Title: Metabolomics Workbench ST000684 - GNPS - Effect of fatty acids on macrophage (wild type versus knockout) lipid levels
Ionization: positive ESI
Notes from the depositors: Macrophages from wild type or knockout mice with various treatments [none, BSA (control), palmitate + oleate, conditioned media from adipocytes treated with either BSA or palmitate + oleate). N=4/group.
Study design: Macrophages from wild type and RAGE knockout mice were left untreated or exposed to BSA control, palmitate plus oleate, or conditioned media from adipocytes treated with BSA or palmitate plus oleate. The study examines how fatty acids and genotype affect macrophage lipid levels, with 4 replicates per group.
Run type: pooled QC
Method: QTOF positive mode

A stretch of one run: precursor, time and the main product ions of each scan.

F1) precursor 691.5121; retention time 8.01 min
301.1410|34,413.2660|100,576.5106|3,674.5737|3,691.5214|30

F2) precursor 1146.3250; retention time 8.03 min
221.0846|2,223.0629|1,267.0002|2,281.0526|6,295.1025|1,297.0842|1,341.0189|6,355.0713|21,371.1024|21,415.0373|1,429.0901|19,445.1212|16,503.1085|7,519.1382|4,577.1280|2,651.1490|1,741.1986|1,873.1981|1,889.2343|1,1095.2637|2,1111.2924|21,1146.3285|100

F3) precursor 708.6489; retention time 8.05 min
59.0607|3,88.0738|3,88.1133|100,262.2532|9,336.1908|5,523.4596|4,551.3389|11,593.5211|29,593.5780|24,593.6024|9,602.5778|17,602.5945|11,603.5969|12,607.4033|21,613.6021|7,626.5211|10,629.6006|5,631.6492|10,659.5892|10,667.2260|5,690.5319|16,691.6332|8

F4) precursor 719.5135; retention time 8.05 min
74.0965|3,184.0758|9,319.1985|3,321.2087|46,377.2364|11,578.5248|38,603.4547|7,604.5350|70,604.5836|3,628.5833|12,628.6035|17,646.6149|8,659.4995|100,702.5025|4

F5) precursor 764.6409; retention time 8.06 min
102.1292|3,465.3575|10,465.3889|2,467.3763|7,491.3705|8,493.3922|11,575.4975|12,577.5151|3,579.5313|100,623.4924|6,629.6012|3

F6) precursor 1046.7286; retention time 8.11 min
59.0645|2,184.0731|1,308.2891|1,624.4897|2,656.5864|1,756.5756|1,815.6826|2,815.7601|1,816.6794|1,837.6718|4,837.7176|2,839.5499|1,839.5948|2,942.6490|2,942.6826|2,988.7787|1,1011.7921|1,1029.7800|1,1029.8026|1,1046.7289|100

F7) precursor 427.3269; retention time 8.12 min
86.0992|1,91.0562|1,105.0283|2,107.0882|1,118.9197|1,136.9342|2,162.9466|13,184.0709|2,185.1172|2,222.0179|5,247.2377|1,264.2632|10,265.2646|2,308.2127|1,315.2478|1,376.3871|1,406.3297|3,412.3216|1,418.3218|18,418.3500|1,418.8308|5,427.3259|100

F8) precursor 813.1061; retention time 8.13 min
184.0727|100,207.9976|4,341.3062|4,627.5257|8,628.5359|56,632.6288|4,633.6394|2,633.6620|4,651.6422|8,795.6538|5,795.6883|6

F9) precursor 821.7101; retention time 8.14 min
184.0732|12,608.6307|4,638.6422|36,762.6306|100

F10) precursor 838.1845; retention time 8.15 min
653.5470|8,654.6135|27,655.6177|44,778.6060|38,779.6103|100,836.0042|4,838.1779|5

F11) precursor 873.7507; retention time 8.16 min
184.0730|14,815.6987|100,873.7484|22

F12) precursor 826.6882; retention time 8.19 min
184.0724|28,197.0776|4,552.5204|3,553.5137|3,627.5341|10,632.6331|2,641.5703|14,646.6292|4,654.6028|7,654.6312|3,664.6430|3,685.6107|27,766.5412|3,778.6018|25,779.6188|8,783.5471|3,783.5846|2,808.6928|17,809.5944|9,809.6460|3,815.6989|100,816.7028|34

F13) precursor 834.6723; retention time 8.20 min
184.0723|5,361.2725|100,387.2878|13,415.3255|9,448.3540|6,474.3675|100,484.2781|11,632.6348|5,649.5132|7,693.6181|79,747.4864|10,816.6210|7

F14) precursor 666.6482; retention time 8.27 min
264.2630|2,282.2797|3,342.3037|3,551.5004|100,631.5582|9,648.6290|11,648.6585|2,649.5753|3

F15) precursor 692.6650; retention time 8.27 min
59.0626|6,301.1403|13,302.1434|11,313.2769|3,314.2727|4,339.2835|2,393.2438|2,413.2649|32,414.2681|46,418.3485|2,419.3450|2,577.5158|85,657.5717|9,675.4924|4,675.5774|13,692.6630|100

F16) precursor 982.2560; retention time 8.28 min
207.0331|1,223.0637|1,266.9979|2,281.0521|4,297.0823|2,341.0161|5,355.0686|15,356.0689|1,371.1009|17,415.0436|1,429.0841|9,445.1192|12,503.1100|2,519.1379|2,895.6791|2,982.2554|100

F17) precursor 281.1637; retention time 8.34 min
121.0291|4,122.0309|3,123.0346|4,149.0223|49,150.0265|82,151.0279|100,205.0855|4,206.0882|7,207.0913|16,239.1520|3,281.1634|25

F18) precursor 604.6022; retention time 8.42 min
252.2680|6,264.2683|53,282.2791|10,340.3570|2,574.5924|4,586.5910|14,604.5953|100

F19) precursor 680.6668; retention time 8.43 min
59.0630|17,264.2669|1,381.3032|1,409.3314|1,439.1947|1,495.2656|5,551.3259|5,604.6006|5,607.3922|7,620.5109|1,622.6097|1,662.6337|1,663.4524|29,664.4708|1,680.6646|100

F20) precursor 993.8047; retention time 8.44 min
413.2657|69,602.5854|1,603.5341|47,670.6248|2,906.7410|1,933.6292|1,993.7923|100

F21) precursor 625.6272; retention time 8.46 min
265.2705|4,266.2697|3,339.2893|36,340.2929|43,590.5579|100,607.6120|15,608.5676|67

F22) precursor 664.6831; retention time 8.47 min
59.0625|3,280.3213|33,298.3299|5,341.3109|3,439.1974|3,440.2003|5,495.2683|5,496.2667|12,549.4891|34,551.3282|3,552.3275|14,607.3874|2,608.3879|16,616.6767|4,628.6542|10,629.5358|21,629.6354|3,646.5657|3,646.6666|100,647.5373|3,647.5688|4,647.6621|4

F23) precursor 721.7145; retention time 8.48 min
59.0627|32,74.0982|19,88.1111|8,184.0719|10,264.2679|22,282.2798|6,321.2107|23,404.3085|13,451.2055|7,580.5372|18,603.5290|6,604.5940|19,606.5483|66,622.6230|9,630.6057|47,630.6296|52,648.6279|28,661.5122|32,703.6761|9,705.4875|7,719.2959|7,721.7188|100

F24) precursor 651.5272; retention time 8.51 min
262.2538|3,263.2519|5,264.2613|5,265.2701|5,266.2762|4,339.2864|2,536.4724|2,564.4150|2,603.6242|2,606.5937|1,606.6211|3,615.6108|3,616.5666|4,616.6066|4,631.5841|1,631.6201|2,632.6141|2,633.6252|53,634.5754|4,634.6031|5,634.6423|2,651.5294|100

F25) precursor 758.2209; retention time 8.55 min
147.0655|2,184.0719|1,207.0307|2,221.0825|4,266.9985|1,281.0509|18,295.1038|1,326.9667|1,341.0175|9,355.0696|6,415.0366|5,429.0870|10,475.0011|1,503.1063|14,741.1983|1,755.8051|1,758.2227|100

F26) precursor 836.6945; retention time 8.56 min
184.0730|3,207.9974|2,389.3022|8,448.3576|3,651.5333|100,652.5364|3,670.5902|2,695.6304|2,749.4944|3,777.5816|2

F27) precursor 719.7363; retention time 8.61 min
88.1130|25,184.0706|5,340.2910|6,417.3251|3,577.5229|3,578.5250|38,603.5195|3,604.5383|88,605.5430|4,605.5668|3,618.6037|6,618.6309|11,632.6305|17,651.6450|6,659.5927|6,684.6130|9,701.6943|3,702.5134|5,702.5488|6,702.6107|4,717.2998|4,719.7364|100

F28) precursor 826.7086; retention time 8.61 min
184.0714|2,264.2671|16,278.2860|3,552.5026|3,553.4971|2,627.5229|6,628.6381|13,641.5535|3,641.5790|3,646.6530|39,664.6662|5,766.6394|3,790.5310|3,808.7033|100,826.7095|91

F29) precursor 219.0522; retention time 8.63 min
54.9877|7,98.9751|100,99.0110|4,105.0683|2,119.0866|6,133.0934|3,135.0078|3,147.1174|2,158.9966|18,159.0336|29,160.0084|2,161.1316|3,203.1405|12,219.0504|5

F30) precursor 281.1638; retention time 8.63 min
93.0343|2,121.0302|4,122.0312|4,123.0346|3,149.0225|62,150.0260|83,151.0274|100,205.0843|3,206.0896|9,207.0908|21,281.1641|23

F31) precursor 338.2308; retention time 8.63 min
59.0627|100,60.0672|18,60.0836|27,67.0536|3,83.0885|2,88.1102|5,100.0739|2,135.1150|3,149.0218|11,153.0916|3,193.1834|3,205.0906|3,237.1572|2,251.1780|3,254.1804|3,256.2680|6,279.1562|16,279.2307|3,303.3020|8,321.1400|4,321.3112|7,321.3280|12

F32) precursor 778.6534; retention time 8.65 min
221.0478|16,387.2964|6,389.3019|4,461.3055|6,473.3268|24,489.3123|4,489.3410|4,593.5627|13,593.5896|4,637.5535|6,658.6061|9,701.5890|7,713.5568|4,725.5997|5,725.6251|4,731.5750|5,743.6285|95,743.7258|3,760.7215|8,761.6348|11,761.6698|3,778.6554|100

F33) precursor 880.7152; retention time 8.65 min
184.0728|5,277.2195|2,549.5002|1,551.5056|8,563.4924|1,577.5384|1,579.5345|1,589.4828|17,603.5233|1,607.4888|2,721.5962|6,739.6536|12,761.5135|1,793.4745|1,827.7065|2,845.7184|9,845.7692|2,862.7362|1,863.6512|1,863.6971|2,863.7240|2,880.7232|100

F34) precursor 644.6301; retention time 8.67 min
133.0826|1,239.2368|1,252.2667|1,262.2532|1,264.2679|11,278.2866|4,279.2297|1,282.2797|2,313.2712|4,353.3518|1,401.2305|1,439.2774|1,459.2619|2,459.2970|2,584.2962|1,609.4133|1,609.5806|26,626.6130|5,627.4951|2,627.5877|2,642.5478|1,644.6260|100

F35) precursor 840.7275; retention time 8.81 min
264.2685|10,642.6509|8,654.5547|2,655.5640|100,656.5748|3,660.6678|30,678.6796|5,763.5102|3,775.5510|3,822.7200|76,840.7271|54

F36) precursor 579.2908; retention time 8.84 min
301.1405|100,579.2938|16

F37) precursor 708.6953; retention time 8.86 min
59.0630|28,264.2672|3,409.3278|1,614.6215|1,632.6323|12,650.6454|3,672.6262|1,706.4113|1,706.4429|1,708.6968|100

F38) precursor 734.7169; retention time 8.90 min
59.0620|4,101.1063|3,184.0727|56,356.9829|3,549.4846|25,609.2393|3,609.2648|5,615.6117|2,615.6458|4,619.5590|3,632.6279|7,633.6383|43,634.6525|3,635.6704|6,658.6530|2,674.5189|2,674.6100|5,674.6838|2,675.6501|4,717.6096|4,717.6996|8,734.7125|100

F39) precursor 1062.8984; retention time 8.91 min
413.2640|10,672.6240|100,1062.9017|60

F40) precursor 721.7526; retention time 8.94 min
59.0632|2,88.1123|25,268.3001|1,314.2744|1,339.2877|1,340.2967|2,347.3265|1,397.2714|4,397.2886|2,421.3640|3,422.3771|3,580.5346|3,606.5468|5,616.6437|2,634.6496|14,686.5715|1,686.6133|10,704.6206|6,705.4950|1,719.1893|1,719.4463|1,721.7514|100

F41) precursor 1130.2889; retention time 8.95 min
184.0724|1,266.9988|1,281.0488|3,297.0830|1,341.0164|3,355.0692|10,371.1011|15,415.0402|1,429.0889|6,445.1194|10,503.1031|2,519.1349|2,1043.8269|1,1130.2965|100

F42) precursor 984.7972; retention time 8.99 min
282.2770|1,380.2515|1,408.2906|1,577.5172|17,579.5303|1,605.5488|18,926.7567|1,984.7978|100

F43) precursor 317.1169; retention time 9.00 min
88.1118|7,98.9781|5,128.9524|2,142.0831|3,157.0977|3,256.9563|12,256.9665|15,275.1621|4,282.1312|4,299.2351|5,300.1330|4,317.1191|100

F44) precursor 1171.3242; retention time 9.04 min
59.0617|1,519.3253|1,519.3694|1,578.5054|1,874.7331|1,951.6227|2,951.6619|1,1076.4778|1,1111.6335|3,1113.8572|1,1113.9043|1,1118.8040|1,1118.8795|1,1141.1646|1,1141.9204|1,1167.5760|1,1171.3215|100

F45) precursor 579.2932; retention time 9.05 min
301.1404|100,579.2895|16

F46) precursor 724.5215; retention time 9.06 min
59.0621|6,88.1130|2,102.1259|4,361.2748|16,364.2610|9,369.3510|2,552.3322|2,583.5046|11,604.5443|3,623.6629|3,626.5206|4,642.6229|3,647.6583|4,648.6495|6,664.4495|11,664.4810|3,675.6335|2,689.6012|2,707.5154|5,707.6690|6,722.4429|3,724.5181|100

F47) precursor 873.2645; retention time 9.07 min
59.0632|5,184.0719|7,185.0741|1,268.9755|1,589.4381|1,589.5178|1,591.5036|1,617.5196|3,686.6088|1,686.6512|1,688.6216|4,688.6417|3,786.5883|5,786.6149|3,786.6443|1,813.4714|1,815.7126|2,838.7167|2,855.7457|2,856.7040|1,856.7384|3,873.2676|100

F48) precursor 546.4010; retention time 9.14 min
71.0828|1,89.0619|1,133.0916|3,247.2074|4,291.2383|5,293.1981|1,403.2243|8,409.3406|1,486.0859|2,511.3910|3,529.3677|22,546.3992|100

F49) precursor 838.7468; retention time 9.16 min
419.2438|6,521.2524|4,521.4483|3,523.4673|5,547.4782|18,549.4847|15,551.5062|32,552.5288|3,565.4820|22,577.5171|13,653.5469|100,680.6275|4,761.4657|4,761.5076|12,773.5396|11,773.5682|7,778.5924|44,791.5490|16,803.7106|8,803.7509|4,821.7301|10,838.7396|83

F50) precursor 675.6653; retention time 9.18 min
281.2831|2,360.3505|35,638.5845|3,640.6259|100,642.0854|2,642.2865|5,642.6643|15,658.6375|7,675.6631|10

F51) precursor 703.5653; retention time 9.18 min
184.0730|12,255.2106|6,257.2233|1,339.2828|1,343.2621|1,344.2654|1,447.3618|1,559.4570|2,605.5479|1,640.5903|1,640.6498|1,668.4875|1,668.6304|1,668.6542|1,671.6453|1,671.6935|1,685.5499|1,685.6270|1,685.6816|2,686.6538|1,701.4611|1,703.5734|100

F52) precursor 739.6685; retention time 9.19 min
59.0621|5,80.9487|4,180.9982|2,413.2688|3,433.2815|2,457.1949|3,624.5063|9,625.5339|2,672.6462|2,672.6816|2,680.6212|64,681.6170|24,690.6290|3,690.6846|2,704.5779|4,704.6660|2,704.6965|3,704.7336|4,722.4931|2,722.5421|3,722.6912|2,739.6672|100

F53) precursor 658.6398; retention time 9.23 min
360.3513|17,640.6262|100,658.6442|15

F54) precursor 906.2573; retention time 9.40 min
147.0630|1,207.0293|1,221.0819|3,266.9977|1,281.0504|4,295.1021|1,341.0171|4,355.0688|12,369.1226|1,415.0351|1,429.0878|17,503.1080|1,577.1222|1,633.5162|1,871.7368|1,889.2358|1,889.7532|1,906.2582|100

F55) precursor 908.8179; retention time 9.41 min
59.0619|29,221.0823|27,281.0499|30,282.0533|20,341.0179|30,342.0204|20,343.0081|24,355.0673|71,356.0720|73,357.0654|64,358.0686|33,429.0892|84,430.0891|100,431.0879|92,432.0927|57,579.5417|18,593.5626|23,601.5195|24,635.5163|19,873.8139|66,891.7824|26,892.2285|23

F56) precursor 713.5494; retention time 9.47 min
197.0799|16,237.1142|1,399.2498|1,411.3433|1,412.3424|1,439.3723|3,440.3789|4,461.4159|1,463.4312|1,467.4122|3,468.4200|2,495.4386|2,496.4388|4,524.4712|1,529.4919|1,551.5029|1,552.4953|2,577.4313|1,580.5308|1,631.4844|2,681.5348|1,713.5488|100

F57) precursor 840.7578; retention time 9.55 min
313.2728|7,493.4238|5,519.4401|6,525.4772|3,549.4854|13,551.5027|73,552.5023|5,553.5123|5,566.4847|6,567.4858|5,569.4622|4,579.5342|4,595.4821|3,597.4849|4,655.5631|100,656.5727|4,763.5076|10,775.5455|8,782.5701|4,793.5531|7,805.7225|6,823.7350|28

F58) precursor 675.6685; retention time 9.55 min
285.1653|3,360.3500|16,577.5259|9,616.1796|8,640.6273|100,643.6223|2,657.6515|2,658.6249|3,675.6627|26

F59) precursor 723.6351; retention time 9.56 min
59.0617|4,413.2687|1,459.2624|1,551.3380|4,591.3629|2,603.5425|6,607.3704|1,607.4050|4,608.5572|6,625.5069|8,656.6476|1,663.4559|16,663.5367|1,663.5684|1,670.6735|2,674.6747|1,688.6831|3,688.7183|1,705.7018|1,706.4985|3,706.7089|3,723.6282|100

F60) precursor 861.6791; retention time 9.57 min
149.1295|1,197.0784|4,203.1754|1,208.0043|2,233.1212|2,237.1128|2,263.1247|2,281.1543|1,339.1963|1,355.1836|2,535.4998|1,589.5726|1,591.4951|1,627.5283|1,676.5512|2,774.7239|1,797.5976|2,801.4528|2,815.6697|2,829.6419|3,843.6242|1,861.6703|100

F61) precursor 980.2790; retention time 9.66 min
147.0644|1,207.0322|1,221.0830|4,281.0500|8,295.1035|1,341.0174|4,355.0694|9,369.1212|1,415.0335|2,429.0878|13,503.1069|11,577.1248|1,963.2532|2,980.2789|100

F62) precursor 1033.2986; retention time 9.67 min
69.0474|3,71.0613|4,643.5577|1,730.5100|1,747.6307|1,850.8015|4,937.5328|1,938.5098|2,938.5643|13,948.7487|1,968.6409|2,973.6623|2,974.7631|1,974.8063|4,975.6755|2,980.6328|1,984.7845|8,998.6176|2,1000.7957|5,1000.8272|2,1016.8569|2,1033.2952|100

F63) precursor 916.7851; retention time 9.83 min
551.5025|4,571.4914|1,577.5143|2,578.5209|2,579.5159|1,579.5366|1,603.5331|16,615.5110|1,617.5145|25,643.5296|4,798.6443|1,798.6742|1,821.4790|4,829.7858|1,851.4948|1,857.5352|1,881.5947|1,881.7507|5,881.8520|1,897.7506|1,899.7704|15,916.7904|100
